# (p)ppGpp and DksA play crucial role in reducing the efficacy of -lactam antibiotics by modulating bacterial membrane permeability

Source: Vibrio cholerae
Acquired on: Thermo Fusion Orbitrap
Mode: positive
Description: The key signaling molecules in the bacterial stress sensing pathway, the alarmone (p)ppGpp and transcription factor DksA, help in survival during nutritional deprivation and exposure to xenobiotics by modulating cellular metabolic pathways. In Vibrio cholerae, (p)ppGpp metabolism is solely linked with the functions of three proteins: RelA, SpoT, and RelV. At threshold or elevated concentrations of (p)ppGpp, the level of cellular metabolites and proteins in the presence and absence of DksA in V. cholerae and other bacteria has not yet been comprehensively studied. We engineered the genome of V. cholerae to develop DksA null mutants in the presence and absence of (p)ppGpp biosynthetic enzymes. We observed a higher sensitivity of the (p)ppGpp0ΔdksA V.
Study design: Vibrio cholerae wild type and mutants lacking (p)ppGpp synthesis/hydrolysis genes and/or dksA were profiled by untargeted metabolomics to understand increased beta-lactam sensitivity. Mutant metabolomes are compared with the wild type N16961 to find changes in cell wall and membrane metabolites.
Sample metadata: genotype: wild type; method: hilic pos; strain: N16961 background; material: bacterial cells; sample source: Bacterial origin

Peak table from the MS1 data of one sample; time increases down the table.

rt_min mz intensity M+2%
3.17 339.1412 1.0e4 -
3.17 402.8321 1.0e4 -
3.17 256.2635 1.0e4 -
3.17 564.3380 9.9e3 -
3.17 480.2805 9.2e3 -
3.17 221.1383 7.8e3 -
3.17 330.8970 7.3e3 -
3.17 133.0860 7.2e3 -
3.17 267.1720 7.0e3 -
3.17 717.5264 6.6e3 -
3.20 344.2122 8.2e4 -
3.20 134.0325 7.6e4 -
3.20 184.1808 1.6e4 -
3.20 663.4536 1.6e4 -
3.20 111.9809 1.0e4 -
3.20 255.2431 1.0e4 -
3.20 436.2543 1.0e4 -
3.20 112.0384 9.7e3 -
3.20 284.2948 8.6e3 -
3.20 282.2792 8.2e3 -
3.20 71.0857 7.1e3 -
3.20 373.8015 6.6e3 -
3.22 139.9147 5.9e4 -
3.22 192.1747 5.2e4 -
3.22 213.8472 3.5e4 -
3.22 289.7771 3.1e4 -
3.22 560.4858 1.6e4 -
3.22 245.0757 1.5e4 -
3.22 215.8446 1.3e4 -
3.22 273.8031 1.3e4 -
3.22 187.1264 1.0e4 -
3.22 218.1540 9.9e3 -
3.22 171.9884 9.2e3 -
3.22 153.1274 7.6e3 -
3.22 89.0792 7.1e3 -
3.25 287.7798 3.7e4 -
3.25 477.3091 1.7e4 -
3.25 864.5279 1.3e4 -
3.25 821.7080 1.2e4 -
3.25 799.7425 9.8e3 -
3.25 513.5722 9.5e3 -
3.25 528.5380 9.3e3 -
3.25 349.7330 8.6e3 -
3.25 903.4276 8.4e3 -
3.25 618.4441 6.4e3 -
3.28 777.8520 1.8e4 -
3.28 861.5693 1.8e4 -
3.28 859.5727 1.6e4 -
3.28 172.1525 1.3e4 -
3.28 866.5253 1.3e4 -
3.28 210.1600 1.2e4 -
3.28 773.8579 1.2e4 -
3.28 801.7396 1.2e4 -
3.28 779.8489 1.2e4 -
3.28 820.6719 1.0e4 -
3.28 901.4313 9.4e3 -
3.28 878.5046 8.9e3 -
3.28 792.7900 7.7e3 -
3.28 738.5283 7.5e3 -
3.28 664.4572 7.4e3 -
3.28 323.2986 6.5e3 -
3.28 129.1023 6.4e3 -
3.31 285.0829 6.9e4 -
3.31 323.0388 5.6e4 -
3.31 153.0407 3.5e4 -
3.31 680.4801 3.1e4 -
3.31 360.9947 2.5e4 -
3.31 361.1394 1.4e4 -
3.31 841.6015 1.1e4 -
3.31 803.7368 8.9e3 -
3.31 240.8661 8.3e3 -
3.31 908.3835 8.1e3 -
3.31 813.7195 7.4e3 -
3.31 302.7456 7.3e3 -
3.31 571.5309 7.2e3 -
3.31 113.0598 6.9e3 -
3.31 178.1226 6.1e3 -
3.34 380.1313 6.0e4 -
3.34 490.2647 2.2e4 -
3.34 369.3474 1.9e4 -
3.34 296.0296 8.7e3 -
3.34 268.8312 7.4e3 -
3.34 106.0652 7.1e3 -
3.34 509.5775 6.8e3 -
3.37 200.1646 2.7e4 -
3.37 381.2173 8.8e3 -
3.37 868.5216 7.1e3 -
3.37 284.8053 6.3e3 -
3.37 81.0700 6.1e3 -
3.40 75.0999 1.7e4 -
3.40 302.2325 1.2e4 -
3.40 359.2289 1.1e4 -
3.40 292.2200 1.1e4 -
3.43 606.7688 1.9e4 -
3.43 343.3318 1.5e4 -
3.43 494.8623 1.1e4 -
3.43 115.0870 8.1e3 -
3.43 334.1761 8.1e3 -
3.43 812.5920 7.1e3 -
3.43 646.7559 6.7e3 -
3.43 136.1121 6.3e3 -
3.43 155.1179 6.3e3 -
3.46 202.2161 7.1e4 -
3.46 532.8361 3.3e4 -
3.46 202.2062 3.2e4 -
3.46 678.7038 2.3e4 -
3.46 224.0778 2.0e4 -
3.46 430.2437 1.7e4 -
3.46 251.2046 1.7e4 -
3.46 485.2576 1.6e4 -
3.46 354.2851 1.3e4 -
3.46 660.7327 1.2e4 -
3.46 498.8909 1.1e4 -
3.46 502.2436 1.1e4 -
3.46 648.7532 1.1e4 -
3.46 709.0127 1.1e4 -
3.46 359.9835 1.1e4 -
3.46 404.9558 9.7e3 -
3.46 856.8783 9.0e3 -
3.46 123.1169 9.0e3 -
3.46 306.2428 8.8e3 -
3.46 392.0215 7.9e3 -
3.49 123.0554 7.8e4 -
3.49 305.0282 7.2e4 -
3.49 365.0025 5.6e4 -
3.49 138.0428 4.8e4 -
3.49 201.4184 3.2e4 -
3.49 202.9462 2.9e4 -
3.49 722.9893 2.5e4 -
3.49 680.7011 2.4e4 -
3.49 366.9997 2.2e4 -
3.49 296.2099 2.2e4 -
3.49 203.0811 2.1e4 -
3.49 456.9064 2.0e4 -
3.49 559.1506 2.0e4 -
3.49 516.8622 1.6e4 -
3.49 203.0855 1.4e4 -
3.49 754.6335 1.4e4 -
3.49 586.8002 1.4e4 -
3.49 225.1961 1.4e4 -
3.49 112.0758 1.1e4 -
3.49 85.0649 1.1e4 -
3.49 608.7661 1.1e4 -
3.49 423.6655 9.7e3 -
3.49 758.2218 9.3e3 -
3.49 814.5895 8.9e3 -
3.49 248.1856 8.9e3 -
3.49 283.2245 8.8e3 -
3.49 611.1847 8.6e3 -
3.49 205.0858 7.7e3 -
3.49 826.5688 7.7e3 -
3.49 738.6597 7.3e3 -
3.49 247.1540 6.6e3 -
3.49 726.9849 6.4e3 -
3.49 137.0258 6.4e3 -
3.49 110.0213 6.4e3 -
3.49 685.2036 6.2e3 -
3.49 615.8162 6.2e3 -
3.52 267.0723 8.9e4 -
3.52 418.9323 8.7e4 -
3.52 344.9998 7.0e4 20
3.52 528.8415 5.5e4 -
3.52 530.8387 5.1e4 -
3.52 514.8648 3.6e4 -
3.52 512.8676 3.4e4 -
3.52 202.0119 3.3e4 -
3.52 270.0852 3.1e4 -
3.52 82.0527 3.0e4 -
3.52 454.9090 2.6e4 -
3.52 588.7975 2.5e4 -
3.52 664.7274 2.1e4 -
3.52 390.1618 1.8e4 -
3.52 322.0548 1.7e4 -
3.52 676.7067 1.6e4 -
3.52 555.8606 1.2e4 -
3.52 291.7747 1.1e4 -
3.52 189.0524 9.8e3 -
3.52 651.0544 9.6e3 -
3.52 315.2531 9.5e3 -
3.52 107.0856 8.2e3 -
3.52 617.1960 7.8e3 -
3.52 794.6205 7.6e3 -
3.52 110.0350 7.0e3 -
3.52 304.0443 6.4e3 -
3.55 94.0653 5.5e4 -
3.55 308.0411 5.0e4 -
3.55 420.9299 4.3e4 -
3.55 445.9514 2.6e4 -
3.55 613.0803 2.4e4 -
3.55 329.0258 2.4e4 -
3.55 649.0572 2.3e4 -
3.55 662.7300 2.2e4 -
3.55 402.9584 1.6e4 -
3.55 590.7948 1.4e4 -
3.55 262.0336 1.3e4 -
3.55 284.0989 1.1e4 -
3.55 828.5656 7.6e3 -
3.55 568.7945 6.2e3 -
3.57 83.0605 5.7e4 -
3.57 385.3424 3.3e4 -
3.57 407.9954 3.3e4 -
3.57 314.1459 2.7e4 -
3.57 604.7715 2.6e4 -
3.57 724.9869 1.8e4 -
3.57 602.7742 1.8e4 -
3.57 429.9775 1.3e4 -
3.57 707.0158 1.2e4 -
3.57 796.9223 1.2e4 -
3.57 631.7903 1.2e4 -
3.57 505.1835 1.2e4 -
3.57 682.6988 1.0e4 -
3.57 313.1254 9.9e3 -
3.57 633.0832 9.3e3 -
3.57 597.1063 9.1e3 -
3.57 354.2258 8.4e3 -
3.57 330.3367 7.6e3 -
3.57 337.3143 7.3e3 -
3.57 366.0059 7.3e3 -
3.57 541.8841 7.0e3 -
3.60 162.0761 3.2e4 -
3.60 438.9351 1.6e4 -
3.60 266.0884 1.3e4 -
3.60 404.1426 1.1e4 -
3.60 492.8648 1.1e4 -
3.60 798.9193 1.0e4 -
3.60 144.0656 9.5e3 -
3.60 419.9359 9.4e3 -
3.60 422.9279 6.9e3 -
3.63 227.0428 8.3e4 -
3.63 189.0870 3.8e4 -
3.63 233.1496 2.2e4 -
3.63 211.0689 2.2e4 -
3.63 187.1441 2.1e4 -
3.63 440.9323 1.4e4 -
3.63 261.1962 1.1e4 -
3.66 242.1386 1.9e4 -
3.66 216.1595 9.2e3 -
3.66 130.0499 8.1e3 -
3.69 458.0934 4.2e4 -
3.69 420.1375 3.1e4 -
3.69 101.0710 6.4e3 -
3.69 304.1867 6.2e3 -
3.69 231.1704 6.1e3 -
3.72 179.0638 6.7e3 -
3.72 141.1135 6.6e3 -
3.75 337.8777 1.1e4 -
3.75 184.0465 1.0e4 -
3.75 141.1638 8.4e3 -
3.78 258.1700 6.5e4 -
3.78 153.0538 3.8e4 -
3.78 86.0602 1.1e4 -
3.78 181.0469 1.1e4 -
3.78 487.7403 8.2e3 -
3.78 127.0867 7.3e3 -
3.81 303.1062 2.9e4 -
3.81 183.0626 2.9e4 -
3.81 168.0516 2.6e4 -
3.81 211.9945 1.6e4 -
3.81 153.0407 1.3e4 -
3.81 118.0686 6.6e3 -
3.84 341.0621 3.0e4 -
3.84 260.1605 2.6e4 -
3.84 191.0096 2.4e4 -
3.84 413.8077 2.0e4 -
3.84 154.0836 1.5e4 -
3.84 215.1254 1.3e4 -
3.84 395.8365 1.3e4 -
3.84 415.8050 1.2e4 -
3.84 219.0027 9.6e3 -
3.84 293.1530 9.4e3 -
3.84 563.6701 8.5e3 -
3.84 339.8751 7.8e3 -
3.84 287.1112 7.4e3 -
3.84 559.6757 6.8e3 -
3.84 197.1145 6.6e3 -
3.87 227.9684 5.6e4 -
3.87 210.1098 2.3e4 -
3.87 155.0676 1.9e4 -
3.87 411.8104 1.8e4 -
3.87 306.0599 1.7e4 -
3.87 248.0181 1.2e4 -
3.87 229.9666 1.0e4 -
3.87 887.4547 9.9e3 -
3.87 414.2153 9.7e3 -
3.87 141.9128 9.7e3 -
3.87 561.6728 8.8e3 -
3.87 545.6988 8.7e3 -
3.87 547.6962 8.2e3 -
3.87 399.8311 7.8e3 -
3.87 228.8130 6.2e3 -
3.90 213.0272 1.7e4 -
3.90 397.8336 1.6e4 -
3.90 182.0785 1.3e4 -
3.90 446.2610 1.2e4 -
3.90 325.0881 8.6e3 -
3.90 156.0516 8.5e3 -
3.90 167.0676 7.7e3 -
3.90 204.9276 6.6e3 -
3.93 269.0994 1.3e4 -
3.93 800.7789 8.8e3 -
3.93 210.0622 8.4e3 -
3.93 799.7430 7.2e3 -
3.93 834.6489 6.8e3 -
3.93 886.4937 6.7e3 -
3.93 137.9436 6.7e3 -
3.93 140.0567 6.0e3 -
3.96 927.3166 8.0e3 -
3.96 890.4129 6.6e3 -
3.96 805.7344 6.1e3 -
3.99 880.5022 1.5e4 -
3.99 836.6462 1.3e4 -
3.99 172.8513 1.1e4 -
3.99 423.6657 9.6e3 -
3.99 360.2129 7.1e3 -
3.99 479.6269 6.4e3 -
3.99 328.8994 6.1e3 -
4.02 246.7840 4.9e4 -
4.02 353.2224 2.9e4 -
4.02 363.7097 2.9e4 -
4.02 361.7124 2.4e4 -
4.02 513.5722 1.1e4 -
4.02 908.3841 1.0e4 -
4.02 906.3871 8.9e3 -
4.02 803.7371 8.5e3 -
4.02 754.9259 7.8e3 -
4.02 230.8101 7.2e3 -
4.02 197.8733 7.0e3 -
4.02 782.8077 6.9e3 -
4.02 701.4095 6.6e3 -
4.02 286.8027 6.2e3 -
4.02 869.4834 6.1e3 -
4.05 439.6397 1.5e4 -
4.05 365.7072 1.4e4 -
4.05 824.6666 1.2e4 -
4.05 842.6378 1.1e4 -
4.05 419.6711 9.6e3 -
4.05 452.3219 8.7e3 -
4.05 374.2286 8.0e3 -
4.05 924.3580 8.0e3 -
4.05 405.6944 6.4e3 -
4.05 573.5284 6.4e3 -
4.05 950.2427 6.2e3 -
4.05 133.0860 6.2e3 -
4.05 509.5776 6.2e3 -
4.08 186.8283 4.9e4 -
4.08 271.8059 1.8e4 -
4.08 345.7385 1.6e4 -
4.08 324.7114 1.4e4 -
4.08 266.7530 1.3e4 -
4.08 822.6694 1.2e4 -
4.08 885.4577 1.1e4 -
4.08 903.4287 9.6e3 -
4.08 899.4346 8.1e3 -
4.08 905.4261 7.3e3 -
4.08 256.2635 6.7e3 -
4.11 116.8910 3.2e4 -
4.11 121.0397 2.2e4 -
4.11 864.5282 1.4e4 -
4.11 857.5756 1.3e4 -
4.11 843.5988 1.3e4 -
4.11 866.5255 1.3e4 -
4.11 882.4994 1.2e4 -
4.11 845.5957 1.2e4 -
4.11 863.5672 1.1e4 -
4.11 862.5312 1.0e4 -
4.11 376.6781 9.9e3 -
4.11 929.3141 8.7e3 -
4.11 883.4603 8.2e3 -
4.11 752.9284 8.2e3 -
4.11 922.3607 8.1e3 -
4.11 124.0587 7.5e3 -
4.11 813.7196 7.3e3 -
4.11 194.1387 6.9e3 -
4.11 871.4810 6.8e3 -
4.11 137.1074 6.8e3 -
4.11 262.1802 6.5e3 -
4.11 892.4100 6.5e3 -
4.14 484.2542 5.0e4 -
4.14 81.0530 2.9e4 -
4.14 434.7774 1.5e4 -
4.14 322.8889 1.4e4 -
4.14 418.8034 1.1e4 -
4.14 235.1904 9.8e3 -
4.14 820.6722 9.4e3 -
4.14 901.4318 9.4e3 -
4.14 180.1495 8.2e3 -
4.14 207.1591 8.1e3 -
4.14 878.5048 8.1e3 -
4.14 494.7333 7.5e3 -
4.14 156.9840 7.4e3 -
4.14 97.0398 7.3e3 -
4.14 349.9079 7.2e3 -
4.14 334.3034 6.7e3 -
4.14 372.6584 6.7e3 -
4.16 114.8939 9.3e4 -
4.16 112.0507 8.7e4 -
4.16 248.9563 4.6e4 -
4.16 286.9122 2.8e4 -
4.16 232.9823 1.7e4 -
4.16 360.8447 1.5e4 -
